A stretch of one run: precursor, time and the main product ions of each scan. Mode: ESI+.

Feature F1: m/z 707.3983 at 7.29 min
<moz>707.393 184.068 705.450 190.084 110.104 501.062 416.011 501.357 340.162 149.061</moz>
<intensity>100 16 13 10 10 9 8 8 7 7</intensity>

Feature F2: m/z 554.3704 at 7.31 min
<moz>554.378 340.325 497.286 498.303 389.244 116.083 552.356 341.334 135.066 249.117</moz>
<intensity>100 25 23 11 10 8 8 7 6 6</intensity>

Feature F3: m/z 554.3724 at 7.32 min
<moz>554.366 283.267 187.122 149.093 313.265 435.403 271.094 200.061 551.344 97.068</moz>
<intensity>100 8 8 7 6 6 6 5 5 5</intensity>

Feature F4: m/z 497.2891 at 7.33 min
<moz>497.287 495.292 167.071 185.085 168.085 261.213 477.377 123.084 200.097 380.229</moz>
<intensity>100 19 13 9 8 7 7 7 7 6</intensity>

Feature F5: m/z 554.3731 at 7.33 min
<moz>340.326 96.082 407.225 283.268 340.211 521.336 187.016 435.277 447.293 150.091</moz>
<intensity>100 48 47 42 36 36 34 34 34 33</intensity>

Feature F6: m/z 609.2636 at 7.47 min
<moz>591.264 550.245 515.241 531.234 559.234 592.218 592.266 532.263 549.254 499.198</moz>
<intensity>100 45 43 43 41 39 36 32 31 30</intensity>

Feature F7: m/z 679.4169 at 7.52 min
<moz>679.424 219.180 104.109 251.125 173.130 203.098 131.089 545.236 406.330 289.180</moz>
<intensity>100 9 8 7 7 7 7 7 6 6</intensity>

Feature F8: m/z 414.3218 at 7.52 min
<moz>172.059 102.062 190.074 147.120 111.082 137.128 395.350 154.058 162.075 121.033</moz>
<intensity>100 25 15 14 13 13 12 11 11 11</intensity>

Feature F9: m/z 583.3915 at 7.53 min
<moz>583.394 476.011 284.109 396.191 581.429 505.051 233.190 282.142 295.168 498.971</moz>
<intensity>100 11 10 8 8 7 6 6 6 6</intensity>

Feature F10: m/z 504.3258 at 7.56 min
<moz>504.323 166.096 143.092 150.100 392.200 163.096 224.118 332.163 179.165 181.074</moz>
<intensity>100 22 19 18 17 17 15 15 15 14</intensity>

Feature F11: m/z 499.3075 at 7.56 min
<moz>236.114 119.084 137.010 124.040 122.067 162.050 165.080 181.091 265.179 437.341</moz>
<intensity>100 95 93 83 81 77 77 72 62 59</intensity>

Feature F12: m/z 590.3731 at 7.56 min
<moz>234.140 253.138 280.147 530.310 531.232 532.379 282.154 474.293 184.072 275.110</moz>
<intensity>100 60 59 59 50 50 48 47 45 43</intensity>

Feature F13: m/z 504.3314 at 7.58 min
<moz>504.334 392.212 181.121 502.320 197.089 236.161 305.171 236.115 390.141 337.139</moz>
<intensity>100 37 22 21 17 14 14 13 13 12</intensity>

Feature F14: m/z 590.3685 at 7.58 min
<moz>530.355 418.204 588.338 177.093 280.154 234.151 531.337 262.137 488.275 331.014</moz>
<intensity>100 84 81 71 71 70 64 59 56 52</intensity>

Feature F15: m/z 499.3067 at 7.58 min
<moz>499.303 236.127 181.124 182.127 497.283 137.057 251.123 390.182 107.085 390.144</moz>
<intensity>100 30 20 13 12 11 11 11 11 10</intensity>

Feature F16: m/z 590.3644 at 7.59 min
<moz>590.366 530.344 207.142 234.151 340.231 280.156 393.359 351.181 321.245 336.223</moz>
<intensity>100 48 23 23 20 17 15 14 13 13</intensity>

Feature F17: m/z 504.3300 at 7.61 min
<moz>444.309 236.132 332.180 390.184 502.313 392.205 272.124 502.389 235.121 254.132</moz>
<intensity>100 55 48 47 26 25 22 19 18 18</intensity>

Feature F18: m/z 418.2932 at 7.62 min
<moz>418.290 306.170 169.087 213.088 123.120 155.072 165.112 184.075 304.144 95.070</moz>
<intensity>100 36 19 14 14 13 12 11 11 11</intensity>

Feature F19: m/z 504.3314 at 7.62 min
<moz>504.336 444.312 190.126 332.185 163.106 445.312 249.090 502.315 148.117 236.127</moz>
<intensity>100 50 26 25 18 15 14 14 13 12</intensity>

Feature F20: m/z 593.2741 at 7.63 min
<moz>593.276 533.252 534.263 590.369 505.222 531.343 460.228 564.241 244.137 459.213</moz>
<intensity>100 32 12 9 6 5 4 4 4 3</intensity>

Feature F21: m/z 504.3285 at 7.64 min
<moz>444.306 236.132 190.124 392.214 332.190 502.315 445.320 237.134 254.144 388.250</moz>
<intensity>100 54 41 32 29 26 24 24 19 19</intensity>

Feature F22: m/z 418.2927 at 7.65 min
<moz>307.169 109.069 150.099 308.760 149.097 393.308 252.115 147.086 306.159 127.076</moz>
<intensity>100 62 59 55 55 53 51 51 50 49</intensity>

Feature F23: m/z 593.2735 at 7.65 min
<moz>593.270 590.361 533.259 591.348 418.234 530.334 591.388 173.082 234.155 119.057</moz>
<intensity>100 34 23 23 19 17 13 13 13 13</intensity>

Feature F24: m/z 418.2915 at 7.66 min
<moz>306.165 215.074 304.147 305.198 156.943 416.279 187.076 153.050 415.321 283.190</moz>
<intensity>100 98 97 85 83 80 79 67 64 60</intensity>

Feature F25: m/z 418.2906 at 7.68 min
<moz>306.162 416.275 294.112 333.147 153.062 362.213 137.055 307.182</moz>
<intensity>100 69 58 55 51 39 31 28</intensity>

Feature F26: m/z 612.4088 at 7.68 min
<moz>612.407 117.087 283.257 331.207 295.245 187.057 175.144 554.410 231.120 471.269</moz>
<intensity>100 11 9 7 7 7 7 6 6 6</intensity>

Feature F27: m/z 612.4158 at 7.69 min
<moz>612.413 507.329 390.266 536.975 242.156 610.450 312.220 443.219 237.106 291.207</moz>
<intensity>100 6 6 6 5 5 5 5 5 5</intensity>

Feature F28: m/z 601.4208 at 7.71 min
<moz>505.326 389.249 175.133 331.211 543.386 447.267 506.320 409.277 391.213 371.245</moz>
<intensity>100 98 78 60 59 56 53 48 48 47</intensity>

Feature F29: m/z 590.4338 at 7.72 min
<moz>217.125 157.123 117.094 533.246 418.203 530.310 530.251 313.212 443.317 356.193</moz>
<intensity>100 68 61 61 59 58 55 54 54 53</intensity>

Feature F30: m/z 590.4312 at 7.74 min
<moz>117.094 530.343 281.139 588.354 533.265 233.163 262.148 529.326 279.112 478.240</moz>
<intensity>100 63 62 57 50 46 45 41 38 38</intensity>

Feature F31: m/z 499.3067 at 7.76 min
<moz>499.311 335.222 301.061 235.115 227.181 387.215 301.177 165.085 171.063 252.202</moz>
<intensity>100 19 6 6 6 5 5 5 5 5</intensity>

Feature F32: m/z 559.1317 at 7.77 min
<moz>559.133 519.292 208.032 228.049 357.085 538.312 179.938 212.072 224.060 173.067</moz>
<intensity>100 15 15 14 14 14 12 11 11 11</intensity>

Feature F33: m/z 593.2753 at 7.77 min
<moz>593.280 591.347 534.280 263.139 533.264 591.274 591.228 281.133 217.130 233.165</moz>
<intensity>100 35 26 23 18 16 15 14 14 13</intensity>

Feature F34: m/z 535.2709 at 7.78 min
<moz>535.267 435.262 447.223 507.280 266.990 285.007 355.080 508.268 223.065 533.245</moz>
<intensity>100 13 13 12 11 10 8 7 7 7</intensity>

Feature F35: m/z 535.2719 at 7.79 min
<moz>535.268 507.269 436.263 447.220 435.263 477.308 506.247 223.073 508.285 447.258</moz>
<intensity>100 18 12 12 7 6 6 6 6 5</intensity>

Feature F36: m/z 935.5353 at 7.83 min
<moz>935.546 115.077 876.517 933.521 239.131 877.601 631.490 504.275 410.132 878.545</moz>
<intensity>100 17 16 16 15 14 14 14 13 13</intensity>

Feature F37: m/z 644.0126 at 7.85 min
<moz>641.429 641.946 642.458 257.176 167.033 153.002 586.387 308.252 585.373 177.095</moz>
<intensity>100 74 26 18 17 17 16 15 14 14</intensity>

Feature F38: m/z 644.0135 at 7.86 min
<moz>641.932 641.443 642.436 350.231 319.138 152.117 149.131 235.016 302.134 219.178</moz>
<intensity>100 84 34 11 11 11 10 10 9 9</intensity>

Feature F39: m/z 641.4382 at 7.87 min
<moz>641.432 333.170 639.426 318.307 334.168 265.255 391.295 175.142 147.121 377.335</moz>
<intensity>100 12 10 8 8 8 8 7 7 7</intensity>

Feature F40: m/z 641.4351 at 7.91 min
<moz>641.437 639.282 621.287 505.355 333.268 234.153 332.320 118.094 639.547 137.129</moz>
<intensity>100 15 14 12 11 10 10 10 9 9</intensity>

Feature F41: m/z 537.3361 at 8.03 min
<moz>537.343 213.080 365.198 249.111 167.071 477.317 149.085 236.130 363.197 535.324</moz>
<intensity>100 82 27 18 18 17 17 17 15 15</intensity>

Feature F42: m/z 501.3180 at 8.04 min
<moz>501.318 166.083 152.996 191.057 428.224 441.387 485.329 402.253 236.134 389.251</moz>
<intensity>100 5 4 4 3 3 3 3 3 2</intensity>

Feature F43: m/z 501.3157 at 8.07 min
<moz>395.956 401.221 274.261 252.138 200.144 220.084 438.294 231.130 424.287 157.112</moz>
<intensity>100 86 85 84 80 78 77 71 71 66</intensity>

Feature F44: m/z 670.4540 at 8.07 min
<moz>670.448 575.468 505.338 575.498 369.338 221.246 563.398 623.088 634.428 233.131</moz>
<intensity>100 31 30 25 23 22 22 20 19 19</intensity>

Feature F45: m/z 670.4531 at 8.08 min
<moz>670.458 575.516 668.444 623.014 622.032 667.435 393.093 575.482 115.091 187.147</moz>
<intensity>100 12 8 8 8 7 7 7 7 6</intensity>

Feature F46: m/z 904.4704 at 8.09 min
<moz>305.979 306.970 304.001 597.485 246.910 176.124 325.278 184.077 465.231 755.341</moz>
<intensity>100 40 20 17 16 16 14 13 13 13</intensity>

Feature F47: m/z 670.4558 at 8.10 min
<moz>670.460 157.131 575.490 622.059 185.076 621.435 313.297 623.003 157.086 311.120</moz>
<intensity>100 14 12 12 10 10 9 8 8 7</intensity>

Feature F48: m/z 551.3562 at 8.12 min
<moz>551.363 185.088 267.090 439.229 431.308 233.131 492.360 493.260 491.340 440.225</moz>
<intensity>100 31 27 26 21 17 15 14 13 13</intensity>

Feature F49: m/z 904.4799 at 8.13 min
<moz>305.982 904.468 306.984 184.081 759.454 523.473 307.986 303.978 695.471 844.507</moz>
<intensity>100 63 38 25 20 18 17 16 16 16</intensity>

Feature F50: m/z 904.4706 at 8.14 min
<moz>305.986 904.463 184.072 306.982 104.108 289.992 373.313 493.133 274.001 307.976</moz>
<intensity>100 33 21 18 11 10 10 10 10 9</intensity>

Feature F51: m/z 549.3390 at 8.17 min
<moz>549.331 167.066 185.079 439.236 183.067 491.330 377.186 437.214 379.202 139.068</moz>
<intensity>100 92 88 45 44 38 33 28 20 17</intensity>

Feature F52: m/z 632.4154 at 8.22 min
<moz>632.416 572.391 308.151 293.168 626.779 244.131 460.267 630.271 516.337 216.132</moz>
<intensity>100 39 36 27 18 14 12 12 9 9</intensity>

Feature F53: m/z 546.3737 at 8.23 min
<moz>546.377 183.071 434.250 435.255 544.352 137.057 544.443 437.220 543.432 201.080</moz>
<intensity>100 26 24 17 17 14 13 12 12 11</intensity>

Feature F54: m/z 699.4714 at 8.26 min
<moz>699.465 184.078 117.089 389.251 575.525 599.486 697.554 621.436 157.105 325.309</moz>
<intensity>100 24 14 13 13 12 12 11 10 10</intensity>

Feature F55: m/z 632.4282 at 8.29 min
<moz>248.133 266.146 477.336 194.133 293.207 205.115 293.176 293.155 491.318 107.103</moz>
<intensity>100 96 87 72 67 61 58 54 50 48</intensity>

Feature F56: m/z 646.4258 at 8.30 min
<moz>646.417 234.149 586.400 587.417 534.313 586.458 474.308 262.145 474.267 534.362</moz>
<intensity>100 45 33 24 22 21 18 18 15 13</intensity>

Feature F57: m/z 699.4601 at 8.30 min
<moz>699.470 184.065 599.526 599.504 600.519 575.471 263.252 566.345 575.497 564.387</moz>
<intensity>100 33 25 24 16 15 13 13 12 12</intensity>

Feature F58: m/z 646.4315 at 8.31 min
<moz>646.427 234.147 280.151 534.312 586.402 474.275 207.138 262.142 235.141 587.400</moz>
<intensity>100 37 33 25 24 17 16 16 12 10</intensity>

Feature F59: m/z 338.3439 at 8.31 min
<moz>256.266 257.270 338.345 200.209</moz>
<intensity>100 21 17 3</intensity>

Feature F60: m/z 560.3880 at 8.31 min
<moz>560.393 448.266 177.088 449.265 236.123 336.133 500.374 388.237 276.124 181.110</moz>
<intensity>100 42 28 14 14 11 10 10 9 9</intensity>

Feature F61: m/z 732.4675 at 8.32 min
<moz>732.469 306.180 672.467 278.238 288.163 184.083 95.086 672.428 185.073 307.175</moz>
<intensity>100 27 21 18 17 17 16 15 14 14</intensity>

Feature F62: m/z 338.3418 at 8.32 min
<moz>256.266 257.271 338.344 116.110</moz>
<intensity>100 20 19 2</intensity>

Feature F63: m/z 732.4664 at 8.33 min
<moz>306.173 184.073 672.430 672.476 673.453 561.349 560.326 575.486 242.158 559.271</moz>
<intensity>100 96 61 58 49 38 35 34 34 34</intensity>

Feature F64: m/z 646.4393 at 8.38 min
<moz>586.406 280.152 474.278 234.149 262.146 216.134 587.398 534.307 475.276 298.164</moz>
<intensity>100 54 52 34 33 25 25 23 18 18</intensity>

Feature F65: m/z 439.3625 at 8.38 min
<moz>109.101 203.178 175.148 205.195 205.157 217.190 403.329 213.171 207.182 287.233</moz>
<intensity>100 72 59 58 56 47 46 43 42 41</intensity>

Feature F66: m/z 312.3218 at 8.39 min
<moz>312.324 116.112 174.031 123.105 139.114 111.077 186.171 162.805 197.978 229.223</moz>
<intensity>100 9 6 5 5 4 4 4 3 3</intensity>

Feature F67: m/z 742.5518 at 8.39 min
<moz>601.506 184.067 603.515 685.471 602.510 306.283 600.493 203.147 599.495 163.146</moz>
<intensity>100 71 47 40 26 24 23 22 22 20</intensity>

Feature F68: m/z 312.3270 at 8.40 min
<moz>102.089 116.102 189.133 256.268 215.217 197.124 158.154 139.107 198.218 213.166</moz>
<intensity>100 31 30 29 22 21 20 20 18 18</intensity>

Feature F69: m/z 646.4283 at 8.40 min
<moz>586.415 216.138 262.143 280.152 234.149 474.296 587.419 587.396 244.125 534.300</moz>
<intensity>100 72 70 56 53 52 38 37 30 28</intensity>

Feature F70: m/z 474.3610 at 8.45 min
<moz>362.230 362.198 138.091 107.089 169.043 363.168 139.090 307.781 362.164 212.064</moz>
<intensity>100 64 36 33 26 25 23 21 21 21</intensity>

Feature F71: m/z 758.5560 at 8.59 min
<moz>184.073 575.511 185.069 575.553 176.145 577.531 576.546 186.095 95.074 263.264</moz>
<intensity>100 14 6 5 4 3 3 3 3 3</intensity>

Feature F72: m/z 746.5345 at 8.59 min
<moz>184.064 746.529 744.499 602.601 744.536 603.564 603.501 604.546 607.587 207.175</moz>
<intensity>100 43 34 33 33 31 30 23 23 19</intensity>

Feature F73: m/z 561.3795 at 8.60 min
<moz>237.131 251.945 558.438 452.298 101.083 559.479 160.130 169.076 169.129 254.134</moz>
<intensity>100 67 63 61 56 54 53 51 50 50</intensity>

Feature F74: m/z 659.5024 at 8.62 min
<moz>659.510 487.344 381.301 223.159 599.463 600.481 465.296 417.234 657.543 657.490</moz>
<intensity>100 46 25 23 21 19 18 17 16 16</intensity>

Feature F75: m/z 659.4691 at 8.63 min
<moz>239.104 547.340 269.150 599.476 353.206 465.321 147.115 599.381 223.151 577.414</moz>
<intensity>100 70 62 60 59 55 52 50 49 46</intensity>

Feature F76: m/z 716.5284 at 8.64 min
<moz>575.542 575.482 262.253 576.541 576.491 575.668 280.260 239.233 250.229 575.280</moz>
<intensity>100 77 69 51 45 34 30 25 24 21</intensity>

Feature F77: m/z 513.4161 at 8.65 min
<moz>513.415 507.227 229.089 463.104 511.252 202.176 181.095 247.231 427.308 511.371</moz>
<intensity>100 5 5 4 4 4 3 3 3 3</intensity>

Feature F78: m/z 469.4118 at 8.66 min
<moz>349.336 161.173 141.063 193.107 160.163 375.296 295.080 467.285 226.236 274.150</moz>
<intensity>100 99 79 79 65 64 60 39 38 25</intensity>

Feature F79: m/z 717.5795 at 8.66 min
<moz>575.548 575.460 575.608 576.452 576.546 576.613 113.106 262.292 263.228 575.688</moz>
<intensity>100 50 43 28 23 23 15 14 14 14</intensity>

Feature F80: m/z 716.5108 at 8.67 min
<moz>262.290 575.529 575.477 575.610 262.253 576.499 576.563 576.612 263.251 516.492</moz>
<intensity>100 99 85 79 76 53 49 41 29 23</intensity>

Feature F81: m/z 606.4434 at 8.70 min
<moz>322.156 276.146 304.124 434.257 304.174 304.144 276.206 304.213 277.142 235.145</moz>
<intensity>100 61 33 31 31 27 24 23 19 18</intensity>

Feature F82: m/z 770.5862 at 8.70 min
<moz>184.066 290.265 290.233 185.068 181.179 753.571 229.051 590.520 576.379 300.296</moz>
<intensity>100 19 15 13 12 9 8 7 7 7</intensity>

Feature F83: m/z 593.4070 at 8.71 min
<moz>591.359 211.060 213.073 591.446 481.272 195.065 213.108 189.053 165.039 369.160</moz>
<intensity>100 91 80 69 56 47 42 38 35 33</intensity>

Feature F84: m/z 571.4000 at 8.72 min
<moz>213.081 193.070 139.062 195.067 167.055 211.065 167.078 193.032 214.083 151.046</moz>
<intensity>100 32 31 30 28 28 25 23 22 18</intensity>

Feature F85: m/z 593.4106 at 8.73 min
<moz>213.094 213.072 591.435 533.375 533.414 481.318 149.063 167.082 481.282 193.057</moz>
<intensity>100 93 80 65 64 55 51 49 47 46</intensity>

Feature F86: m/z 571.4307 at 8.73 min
<moz>213.060 193.057 185.050 167.093 185.082 195.072 196.065 121.052 139.065 571.430</moz>
<intensity>100 35 30 26 23 22 21 21 20 19</intensity>

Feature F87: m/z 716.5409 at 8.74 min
<moz>575.518 575.482 576.515 576.447 121.094 123.110 137.132 577.515 262.254 262.237</moz>
<intensity>100 86 47 39 27 22 21 20 19 14</intensity>

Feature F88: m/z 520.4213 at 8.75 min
<moz>250.158 191.096 296.165 190.129 251.081 191.122 149.104 408.278 278.154 408.226</moz>
<intensity>100 26 24 21 19 19 18 17 17 16</intensity>

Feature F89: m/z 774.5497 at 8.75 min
<moz>184.080 334.151 233.192 715.522 772.512 288.179 334.124 125.011 593.367 519.314</moz>
<intensity>100 31 22 18 17 16 15 14 13 13</intensity>

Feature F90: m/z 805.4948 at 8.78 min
<moz>415.209 471.287 527.290 527.335 471.256 415.144 471.197 416.201 163.112 149.065</moz>
<intensity>100 82 82 76 73 68 63 45 36 29</intensity>

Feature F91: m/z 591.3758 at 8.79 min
<moz>479.284 419.241 211.057 151.075 193.056 178.089 165.074 165.052 531.431 531.362</moz>
<intensity>100 93 65 49 46 41 38 37 32 32</intensity>

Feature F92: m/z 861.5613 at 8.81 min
<moz>527.255 527.369 471.194 471.285 415.231 527.214 415.141 415.116 528.247 675.328</moz>
<intensity>100 96 80 74 65 38 37 35 32 30</intensity>

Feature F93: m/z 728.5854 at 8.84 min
<moz>276.264 272.256 277.267 530.470 368.311 259.241 294.274 310.267 531.487 96.077</moz>
<intensity>100 23 23 18 18 13 13 9 8 8</intensity>

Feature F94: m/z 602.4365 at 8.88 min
<moz>602.435 600.415 490.312 488.303 490.256 600.366 378.188 491.341 600.535 491.311</moz>
<intensity>100 39 23 19 15 14 11 7 7 6</intensity>

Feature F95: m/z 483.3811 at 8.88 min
<moz>483.375 167.029 287.222 289.235 259.194 283.862 233.188 189.164 157.012 277.164</moz>
<intensity>100 56 21 20 18 16 16 14 14 14</intensity>

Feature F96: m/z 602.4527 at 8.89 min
<moz>490.309 600.405 488.292 491.313 378.177 416.221 489.295 444.316 376.170 206.098</moz>
<intensity>100 82 30 28 21 13 13 11 10 9</intensity>

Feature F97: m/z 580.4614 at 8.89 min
<moz>264.116 190.118 192.136 265.127 220.093 150.090 218.119 262.106 236.129 163.110</moz>
<intensity>100 40 36 36 28 27 23 20 19 17</intensity>

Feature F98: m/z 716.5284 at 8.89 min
<moz>575.489 577.499 576.495 123.117 263.230 228.076 610.476 576.421 661.452 306.261</moz>
<intensity>100 34 29 28 18 17 15 14 12 11</intensity>

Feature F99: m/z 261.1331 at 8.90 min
<moz>261.132 158.110 259.125 162.074 176.112 179.138 169.078 200.870</moz>
<intensity>100 16 13 11 11 10 9 6</intensity>

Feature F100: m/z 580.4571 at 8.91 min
<moz>264.121 192.138 218.122 190.121 236.129 181.123 150.102 163.116 263.108 191.105</moz>
<intensity>100 39 25 23 20 17 11 11 11 9</intensity>

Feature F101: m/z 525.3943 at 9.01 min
<moz>525.396 403.367 137.142 484.948 299.113 483.260 352.304 142.097 219.095 508.384</moz>
<intensity>100 6 6 6 6 5 5 5 5 4</intensity>

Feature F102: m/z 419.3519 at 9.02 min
<moz>153.056 154.061 141.058 175.074 149.025 353.292 333.209 175.173 196.115 165.058</moz>
<intensity>100 23 12 7 7 6 6 6 6 6</intensity>

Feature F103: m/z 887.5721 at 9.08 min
<moz>591.261 609.254 592.253 608.255 887.578 592.294 549.257 592.220 607.282 869.574</moz>
<intensity>100 46 39 37 30 26 23 22 21 21</intensity>

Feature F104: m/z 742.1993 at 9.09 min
<moz>299.072 239.102 281.066 299.036 359.032 341.009 429.099 300.070 299.010 415.058</moz>
<intensity>100 71 66 65 52 49 46 40 36 33</intensity>

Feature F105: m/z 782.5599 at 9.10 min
<moz>184.073 125.002 355.071 223.069 371.098 260.160 184.010 357.012 175.148 405.231</moz>
<intensity>100 5 3 3 3 3 3 3 3 3</intensity>

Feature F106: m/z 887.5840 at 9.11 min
<moz>591.271 591.220 592.274 609.262 609.310 887.592 609.221 608.259 610.278 592.180</moz>
<intensity>100 97 65 51 48 38 37 36 33 27</intensity>

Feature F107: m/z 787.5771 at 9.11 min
<moz>184.079 185.084 727.531 185.060 785.081 151.094 784.187 97.099 192.126 95.078</moz>
<intensity>100 11 10 8 6 6 5 5 5 5</intensity>

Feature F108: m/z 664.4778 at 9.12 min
<moz>552.344 147.109 492.358 553.377 312.280 451.310 123.121 622.026 130.060 364.231</moz>
<intensity>100 64 54 53 52 49 46 46 45 44</intensity>

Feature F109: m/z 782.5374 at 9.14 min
<moz>184.076 184.029 185.056 189.173 448.097 303.137 120.956 348.094 217.117 301.105</moz>
<intensity>100 13 11 5 4 4 4 4 4 4</intensity>

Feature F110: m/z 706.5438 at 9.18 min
<moz>706.550 594.429 594.373 482.280 306.121 306.146 152.068 334.133 154.102 265.186</moz>
<intensity>100 65 46 36 34 32 26 24 23 22</intensity>

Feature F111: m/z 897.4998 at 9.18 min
<moz>563.226 619.281 675.333 163.116 676.410 564.228 620.316 675.369 205.146 619.384</moz>
<intensity>100 77 53 45 41 39 39 37 32 30</intensity>

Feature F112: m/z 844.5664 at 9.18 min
<moz>563.237 844.578 619.304 564.233 415.179 563.303 675.361 620.322 620.281 313.280</moz>
<intensity>100 71 54 54 50 25 24 22 22 20</intensity>

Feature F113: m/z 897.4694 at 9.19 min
<moz>619.303 563.235 675.370 163.113 564.229 620.258 676.370 415.193 415.156 149.062</moz>
<intensity>100 83 72 69 46 38 34 32 31 28</intensity>

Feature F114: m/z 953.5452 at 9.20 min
<moz>563.229 675.352 619.297 731.421 564.233 163.112 415.173 676.358 620.270 620.315</moz>
<intensity>100 69 56 33 27 27 25 23 21 17</intensity>

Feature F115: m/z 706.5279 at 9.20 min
<moz>706.520 306.151 324.141 179.117 595.398 280.161 594.362 594.452 594.410 423.368</moz>
<intensity>100 43 33 26 26 25 24 24 21 20</intensity>

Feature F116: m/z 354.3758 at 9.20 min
<moz>354.372 100.080 142.127 294.129 270.228 111.115 352.296 200.201 153.128</moz>
<intensity>100 11 9 8 7 6 6 6 3</intensity>

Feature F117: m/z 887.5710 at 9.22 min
<moz>591.245 609.246 592.253 608.243 607.227 609.315 610.249 559.213 593.253 531.252</moz>
<intensity>100 55 31 27 27 27 18 18 18 15</intensity>

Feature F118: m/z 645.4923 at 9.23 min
<moz>177.092 378.230 337.239 193.123 309.212 265.180 643.508 470.347 194.130 406.260</moz>
<intensity>100 27 25 18 16 12 12 8 6 6</intensity>

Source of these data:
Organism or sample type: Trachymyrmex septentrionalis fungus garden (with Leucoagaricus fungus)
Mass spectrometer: maXis
Run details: setting: North Carolina (colony collection site); latitude and longitude as deposited: 34.68 N, 78.60 W; material: fungus garden; health: healthy; method: UPLC C18 reversed phase, maXis Q-TOF, ESI positive; extract: dichloromethane-methanol 2:1
Dataset: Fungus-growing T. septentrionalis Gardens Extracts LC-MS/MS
